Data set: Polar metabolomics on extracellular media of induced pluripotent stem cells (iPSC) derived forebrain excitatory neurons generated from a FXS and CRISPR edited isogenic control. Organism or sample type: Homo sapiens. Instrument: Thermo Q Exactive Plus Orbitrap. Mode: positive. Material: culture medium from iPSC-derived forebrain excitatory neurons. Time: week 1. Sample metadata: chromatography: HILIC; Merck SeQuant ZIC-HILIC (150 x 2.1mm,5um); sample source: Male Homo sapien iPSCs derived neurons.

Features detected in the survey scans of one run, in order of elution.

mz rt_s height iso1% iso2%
122.060 162 4.7e4 - -
160.076 164 3.7e5 15 -
178.072 164 2.4e5 - -
153.102 164 1.1e5 - -
136.056 164 9.8e4 - -
232.083 164 7.0e4 - -
208.133 164 6.3e4 - -
163.087 164 4.1e4 - -
194.092 164 4.1e4 - -
400.012 164 4.0e4 - -
197.103 164 3.6e4 - -
137.082 165 2.4e5 - -
99.092 165 1.9e5 - -
208.110 165 1.1e5 - -
167.154 165 7.0e4 - -
140.071 165 6.4e4 - -
170.081 165 6.2e4 - -
302.125 165 6.0e4 - -
116.082 165 5.8e4 - -
199.108 165 4.8e4 - -
134.118 165 4.8e4 - -
206.114 167 2.1e5 - -
360.127 167 1.1e5 - -
178.131 167 9.0e4 - -
400.168 167 7.7e4 - -
183.149 167 7.2e4 - -
248.114 167 7.1e4 - -
281.125 167 6.1e4 - -
133.097 167 5.7e4 - -
105.111 167 5.7e4 - -
184.108 167 4.8e4 - -
158.154 168 3.1e5 - -
423.182 168 8.5e4 - -
118.091 168 8.5e4 - -
117.074 168 6.8e4 - -
96.064 168 4.8e4 - -
122.081 168 4.7e4 - -
192.138 169 2.5e5 - -
150.077 169 2.3e5 - -
145.134 169 2.1e5 - -
